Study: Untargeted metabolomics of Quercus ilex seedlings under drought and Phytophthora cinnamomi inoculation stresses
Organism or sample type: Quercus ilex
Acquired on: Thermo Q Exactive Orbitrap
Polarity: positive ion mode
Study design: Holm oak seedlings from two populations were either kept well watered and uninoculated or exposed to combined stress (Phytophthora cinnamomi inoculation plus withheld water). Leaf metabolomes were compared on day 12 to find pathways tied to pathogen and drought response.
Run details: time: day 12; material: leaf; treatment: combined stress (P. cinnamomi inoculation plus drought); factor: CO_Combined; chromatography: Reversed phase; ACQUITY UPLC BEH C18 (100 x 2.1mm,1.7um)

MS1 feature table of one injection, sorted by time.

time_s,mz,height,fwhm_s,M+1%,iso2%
378,340.7390,2.9e6,3,-,-
378,340.7823,2.9e6,3,-,-
378,105.0696,2.4e6,5,-,-
378,458.7691,2.4e6,3,72,-
378,78.0541,1.9e6,4,-,-
378,371.2149,1.6e6,3,34,-
378,372.2129,1.2e6,2,53,-
378,382.7275,5.4e6,3,45,-
378,211.1298,4.2e6,3,-,-
378,85.0635,2.6e6,3,-,-
378,331.2532,2.3e6,3,17,-
378,170.1535,2.1e6,4,-,-
378,696.5368,8.0e6,3,43,10
378,77.9413,5.1e6,4,-,-
378,93.0696,3.8e6,5,-,-
378,114.0912,2.3e6,3,-,-
378,717.4657,2.3e6,3,49,-
378,369.2159,2.3e6,3,38,-
378,75.6103,1.9e6,3,-,-
378,78.0527,1.7e6,4,-,-
378,549.3397,1.3e6,2,67,-
378,342.2445,1.2e6,3,-,-
379,265.1065,9.8e6,3,15,-
379,724.5680,3.9e6,5,44,11
379,205.0855,3.0e6,3,17,-
379,108.0886,1.3e6,5,-,-
379,255.0897,5.3e6,5,11,-
379,253.1428,4.8e6,3,16,-
379,330.1085,2.3e6,3,-,-
379,418.1618,1.7e6,3,-,-
379,235.0959,1.4e6,5,-,-
379,95.0852,1.4e6,5,-,-
379,189.1481,1.3e6,3,-,-
379,503.1213,1.3e6,3,-,-
379,173.0593,1.2e6,3,-,-
379,311.1461,1.1e7,3,14,-
379,271.1534,2.8e6,3,20,-
379,306.1905,2.4e6,3,-,-
379,167.1426,2.0e6,3,-,-
379,239.1637,1.8e6,3,-,-
379,235.1325,1.4e6,3,-,-
380,97.0645,6.0e6,3,10,-
380,171.1375,4.4e6,3,12,-
380,129.0542,1.9e6,5,-,-
380,491.1173,3.7e6,3,26,-
380,287.0544,1.3e6,3,-,-
380,566.2277,1.2e6,4,-,-
381,191.1426,6.9e6,3,15,-
381,209.1531,4.0e6,3,15,-
381,513.0992,1.6e6,3,24,-
381,358.2215,1.3e6,3,-,-
381,118.9787,8.8e6,220,-,-
381,363.1769,6.9e6,3,19,-
381,371.1479,5.5e6,3,20,-
381,133.1008,5.0e6,3,12,-
381,137.0958,2.9e6,3,9,-
381,669.2717,2.1e6,3,33,-
381,241.1428,6.8e6,3,14,-
381,134.9961,6.2e6,3,-,-
381,389.1585,4.4e6,4,23,-
381,247.1298,4.1e6,3,14,-
381,225.1479,3.3e6,4,14,-
381,411.1404,3.1e6,3,26,-
381,123.0801,1.8e6,5,-,-
381,339.2509,1.8e6,3,39,-
381,447.1826,1.7e6,4,21,-
381,202.1433,1.3e6,3,-,-
381,409.1845,1.2e6,3,26,-
381,657.2503,1.2e6,3,36,-
382,263.1248,1.7e6,3,-,-
382,431.1667,1.6e6,2,-,-
382,471.2189,3.2e6,4,24,-
382,595.2346,2.4e6,3,30,-
382,731.5025,2.1e6,3,42,-
382,609.2292,3.7e6,3,32,7
382,429.1509,2.1e6,3,27,-
382,407.1691,1.4e6,3,19,-
382,331.1531,1.3e6,3,-,-
383,151.1114,2.2e6,4,12,-
383,515.2451,1.6e6,3,29,-
383,385.1823,1.5e6,3,17,-
383,123.1165,1.2e7,3,9,-
383,211.1688,5.9e6,3,16,-
383,169.1219,5.9e6,3,11,-
383,251.1611,5.7e6,4,14,-
383,209.1142,3.7e6,3,12,-
383,427.1929,2.8e6,6,21,-
383,489.2295,2.2e6,4,-,-
383,183.1376,2.1e6,3,14,-
383,349.1485,1.3e6,3,-,-
383,191.0909,1.2e6,3,-,-
383,274.2370,1.2e6,3,-,-
383,511.1410,3.5e6,3,25,-
383,145.0856,2.5e6,3,-,-
383,267.1560,2.1e6,3,14,-
383,335.1328,2.0e6,4,15,-
383,341.1375,2.0e6,3,21,-
383,129.0542,1.8e6,3,-,-
383,506.1860,1.8e6,3,-,-
384,533.2341,1.6e6,3,29,-
384,639.2396,5.6e6,3,35,9
384,211.1299,5.1e6,3,11,-
384,597.2124,1.5e6,3,30,-
385,247.0936,8.5e6,3,13,-
385,509.2579,1.6e6,3,27,-
385,563.2450,1.5e6,3,27,-
385,531.2400,4.5e6,3,25,-
385,351.2247,2.9e6,3,20,-
385,329.2427,2.7e6,3,19,-
385,415.1719,2.3e6,3,24,-
386,134.9961,6.4e6,7,-,-
386,185.1170,1.3e6,3,-,-
386,269.0690,1.2e6,3,-,-
386,507.1826,5.7e6,3,26,-
387,227.1636,8.4e6,3,15,-
387,491.1173,3.7e6,3,27,-
387,133.1008,1.8e6,4,-,-
387,244.1902,1.6e6,3,15,-
387,309.1666,1.4e6,3,-,-
387,609.2293,1.1e7,3,33,8
387,359.1480,7.6e6,3,21,-
387,240.1564,5.6e6,3,12,-
387,389.1586,4.4e6,3,22,-
387,361.1637,4.0e6,3,21,-
387,172.1327,3.4e6,3,9,-
387,513.0992,3.0e6,3,22,-
387,491.1877,2.2e6,4,33,-
387,272.2214,1.7e6,3,17,-
387,186.1484,1.7e6,3,-,-
388,529.8807,8.1e6,3,63,-
388,518.8897,6.7e6,3,59,-
388,371.1667,1.9e6,4,16,-
388,397.2552,1.3e6,4,23,-
388,537.1930,5.7e6,3,23,5
388,399.1405,3.6e6,3,26,-
388,377.1586,2.7e6,3,26,-
388,155.1063,7.8e6,3,10,-
388,453.3425,6.1e6,3,53,-
388,464.3334,3.6e6,3,54,-
388,457.2033,2.5e6,4,25,-
388,377.2889,2.1e6,5,24,-
388,215.1274,2.1e6,3,12,-
388,805.3025,1.7e6,3,41,-
389,399.2708,8.2e6,4,22,-
389,183.1012,7.8e6,3,10,-
389,109.1009,7.3e6,4,9,-
389,137.0958,4.1e6,3,10,-
389,197.1170,2.7e6,3,12,-
389,218.1382,2.6e6,3,-,-
389,271.0847,1.4e6,3,-,-
389,287.1247,4.4e6,3,17,-
389,247.1323,3.8e6,3,18,-
389,567.2401,2.4e6,3,29,-
389,385.1823,1.3e6,3,20,-
389,107.0852,7.0e6,3,9,-
389,267.1197,6.0e6,3,15,-
389,227.1272,3.4e6,3,13,-
389,129.0542,1.9e6,11,-,-
389,255.0898,1.6e6,3,-,-
390,191.1426,5.5e6,4,13,-
390,137.1322,2.5e6,4,11,-
390,173.1321,1.3e6,7,-,-
391,133.0343,8.8e6,16,-,-
391,134.9961,6.7e6,4,-,-
391,195.1350,3.0e6,3,11,-
391,381.1300,1.4e6,2,-,-
391,155.1426,2.0e6,3,-,-
391,203.1790,1.6e6,3,15,-
391,555.2764,1.2e6,3,-,-
391,519.2190,3.7e6,3,27,-
391,613.2455,2.4e6,3,28,-
392,241.2030,1.9e6,3,37,-
393,489.2299,4.4e6,2,-,-
393,455.1887,3.8e6,3,23,-
393,256.0773,1.4e6,3,25,-
393,207.1376,8.1e6,3,13,-
393,490.2271,6.8e6,3,23,4
393,401.2864,5.6e6,4,24,-
393,229.1194,5.4e6,3,14,-
393,531.2190,3.0e6,2,30,-
393,609.2293,2.6e6,2,34,-
393,125.9859,4.0e6,18,-,-
393,355.1718,3.9e6,2,20,-
393,547.2136,2.6e6,2,23,-
393,172.9777,2.2e6,9,-,-
393,335.1328,2.1e6,3,15,-
393,145.0855,1.7e6,3,-,-
393,554.4265,1.5e6,2,35,-
393,349.1483,1.3e6,3,24,-
394,576.4082,3.4e6,2,34,-
394,211.0960,1.7e6,4,-,-
394,379.1745,1.4e6,3,-,-
394,333.1901,1.3e6,3,-,-
394,277.7169,1.3e6,3,31,-
394,667.2341,1.2e6,2,39,-
394,341.1561,1.2e6,3,-,-
394,526.2634,1.2e6,3,35,-
394,201.1480,7.8e6,3,13,-
394,271.0846,3.1e6,3,14,-
394,183.1375,1.8e6,3,-,-
394,151.1114,6.5e6,3,10,-
394,441.1504,2.3e6,3,20,-
394,187.1324,2.0e6,3,-,-
394,125.0958,1.8e6,3,-,-
394,133.1008,1.7e6,3,-,-
394,345.1532,1.6e6,3,-,-
395,165.1270,3.4e6,3,13,-
395,401.1582,3.3e6,3,30,-
395,379.3045,3.2e6,4,28,-
395,400.5678,1.6e6,3,41,-
395,109.0645,2.1e6,3,-,-
395,361.2938,2.1e6,3,22,-
395,419.1697,1.9e6,3,28,-
395,430.3212,1.6e6,5,44,-
395,400.5587,1.6e6,2,-,-
395,516.3180,1.2e6,2,-,-
395,423.2556,7.9e6,3,31,-
395,423.7589,7.5e6,3,33,-
395,424.7606,6.4e6,3,47,-
395,90.5058,3.6e6,3,-,-
395,88.0634,3.4e6,3,-,-
395,90.5074,3.4e6,3,-,-
395,99.1989,3.3e6,3,-,-
395,88.0651,3.1e6,3,-,-
395,419.3289,2.9e6,3,48,-
395,837.6518,2.3e6,5,52,16
395,811.5682,2.1e6,2,153,-
395,90.6190,1.5e6,4,-,-
395,449.7664,1.5e6,4,36,-
395,90.6173,1.4e6,4,-,-
395,88.1749,1.3e6,2,-,-
395,99.3243,1.2e6,3,-,-
395,428.7554,1.1e6,3,-,-
395,809.6205,5.9e6,3,48,13
395,830.5489,1.6e6,3,41,-
395,88.1766,1.4e6,3,-,-
395,74.0598,1.4e6,6,-,-
395,417.7702,1.2e6,3,-,-
395,403.7898,1.2e6,3,45,-
396,439.2689,5.7e6,3,48,-
396,427.7564,1.7e6,3,50,-
396,446.2575,1.4e6,3,71,-
396,125.9859,3.1e6,2,-,-
396,523.2738,1.5e6,3,32,-
397,575.4314,2.3e6,3,67,-
397,545.2557,1.9e6,3,25,-
398,223.0933,1.2e6,3,-,-
398,417.1531,2.0e6,3,31,-
398,129.0542,1.7e6,5,-,-
398,469.3374,1.4e6,3,25,-
398,415.1950,1.4e6,11,22,-
398,359.1480,4.4e6,3,24,-
398,509.8845,3.5e6,3,62,-
398,501.2295,3.2e6,3,23,-
398,389.1587,3.0e6,3,22,-
398,361.1637,2.7e6,3,29,-
398,491.3192,1.8e6,3,28,-
399,207.1376,1.0e7,3,13,-
399,135.1164,4.7e6,5,-,-
399,247.1299,3.4e6,3,15,-
399,225.1480,2.5e6,3,16,-
399,395.7928,2.4e6,3,44,-
399,637.2240,2.2e6,3,36,-
399,520.8754,1.8e6,3,62,-
399,179.1426,5.4e6,5,12,-
399,609.2293,4.6e6,3,34,-
399,153.0906,4.3e6,3,11,-
399,193.0855,3.0e6,6,14,-
399,195.1350,2.1e6,3,-,-
399,125.0594,2.0e6,3,-,-
399,171.1375,1.6e6,4,-,-
399,844.5863,1.3e6,3,58,-
399,244.1902,1.2e6,5,-,-
399,487.2138,9.7e6,3,22,2
399,249.1455,7.5e6,3,13,-
399,137.1321,3.2e6,3,10,-
399,561.2292,2.7e6,3,31,-
399,167.0698,2.7e6,5,10,-
399,172.9776,2.1e6,4,-,-
399,455.1876,1.9e6,10,-,-
399,211.0962,1.7e6,6,-,-
400,611.2451,4.2e6,3,32,-
400,445.1822,2.3e6,3,25,-
400,134.9961,6.3e6,7,-,-
400,399.2707,4.7e6,3,24,-
400,211.1686,3.1e6,3,14,-
400,251.1610,2.8e6,3,13,-
400,129.0542,1.6e6,3,-,-
400,238.1406,1.5e6,2,-,-
401,250.0774,3.8e6,2,26,-
401,607.2132,6.4e6,3,33,-
401,835.3125,3.1e6,3,48,16
401,387.1427,1.9e6,3,25,-
401,265.1402,1.4e6,3,-,-
401,397.1825,3.5e6,3,25,-
401,371.1479,2.4e6,5,-,-
402,254.2107,1.0e7,4,18,-
402,308.0697,4.4e6,3,-,-
402,117.0695,4.3e6,3,-,-
402,277.1277,3.2e6,3,21,18
402,119.0852,3.2e6,3,10,-
402,354.1502,2.2e6,3,52,-
402,309.0783,2.1e6,3,-,-
402,572.2687,1.9e6,3,-,-
402,317.0720,1.9e6,3,-,-
402,501.2507,1.8e6,2,-,-
402,223.1689,1.4e6,3,-,-
402,215.1608,1.2e6,3,-,-
402,555.2420,1.2e6,3,41,-
402,228.1265,1.2e7,3,29,-
402,147.1164,8.1e6,3,13,-
402,332.1993,7.3e6,2,40,-
402,340.0959,6.6e6,3,17,-
402,105.0695,6.5e6,3,8,-
402,109.1009,6.3e6,4,9,-
402,122.0722,6.1e6,3,15,-
402,577.2240,5.0e6,3,30,-
402,123.0800,4.2e6,3,10,-
402,107.0488,3.0e6,3,-,-
402,299.1223,2.7e6,3,23,-
402,355.1533,2.5e6,3,-,-
402,436.2724,2.0e6,2,62,-
402,458.2230,1.9e6,2,49,-
402,91.0537,1.8e6,3,-,-
402,514.1121,1.7e6,3,35,-
402,516.2153,1.4e6,2,-,-
402,409.1842,1.4e6,3,-,-
402,131.0851,1.3e6,3,-,-
402,325.1315,5.2e6,3,16,9
402,247.1087,4.5e6,3,14,-
402,109.0644,2.8e6,3,-,-
402,311.0778,2.6e6,3,18,46
402,115.0539,2.3e6,3,-,-
402,326.1166,2.3e6,3,24,-
402,309.1539,2.2e6,3,28,-
402,108.0885,1.7e6,3,-,-
402,557.1983,1.6e6,2,24,-
402,329.1586,1.3e6,5,-,-
402,543.2396,1.3e6,3,-,-
403,329.1114,1.2e6,3,-,-
403,523.1773,1.2e6,4,30,-
403,200.1639,3.4e6,4,16,-
403,473.2344,2.6e6,3,25,-
403,429.1720,1.2e6,2,-,-
403,222.1457,1.3e6,4,-,-
404,165.1269,3.8e6,3,12,-
404,237.1477,2.9e6,3,17,-
404,254.1720,2.5e6,3,14,-
404,519.1830,2.4e6,3,22,-
404,547.3439,1.5e6,3,-,-
404,119.9865,1.2e6,129,-,-
404,355.1717,5.1e6,3,14,-
404,553.1877,1.7e6,3,-,-
404,273.0750,1.7e6,3,-,-
404,505.2031,1.4e6,3,25,-
404,129.0542,1.9e6,10,-,-
405,513.0990,1.2e6,3,-,-
405,575.2085,2.7e6,3,33,-
405,172.9779,2.0e6,9,-,-
405,642.9644,1.1e6,3,71,-
405,151.1113,6.2e6,3,10,-
405,487.2139,4.3e6,4,23,-
405,341.1375,3.4e6,3,22,-
405,137.0593,2.0e6,4,-,-
405,464.3083,1.8e6,3,25,-
405,561.2290,1.3e6,4,30,-
405,175.0749,1.3e6,3,-,-
406,229.1194,8.7e6,3,15,-
406,442.3263,1.3e6,3,22,-
406,163.1113,1.2e6,3,-,-
406,547.2143,3.6e6,3,27,-
406,835.3127,3.6e6,3,46,15
406,195.1349,1.4e6,5,-,-
406,177.1633,1.3e6,3,-,-
407,459.2189,8.5e6,2,23,4
407,134.9961,6.3e6,5,-,-
407,153.1270,4.7e6,5,12,-
407,193.1194,4.4e6,3,11,-
407,399.2707,3.6e6,4,-,-
407,236.1670,2.6e6,33,-,-
407,529.2603,1.4e6,3,23,-
407,195.1739,1.3e6,3,-,-
407,401.2864,1.0e7,5,23,3
407,253.1768,9.4e6,3,13,-
407,213.1844,7.5e6,3,14,-
407,211.1687,2.9e6,3,13,-
407,233.1505,2.7e6,3,15,-
407,529.2243,1.7e6,2,26,-
407,193.1583,1.6e6,3,-,-
407,276.2527,1.2e6,3,-,-
407,250.0774,3.2e6,3,23,-
407,158.1536,2.7e6,3,-,-
407,637.2242,1.5e6,2,36,-
407,566.4261,1.2e6,3,71,-
408,478.2272,7.7e6,3,22,-
408,545.2555,1.9e6,3,28,-
408,480.2432,2.6e6,3,23,-
408,251.0852,2.6e6,3,26,-
408,334.2587,2.0e6,3,47,-
408,417.1533,1.6e6,5,-,-
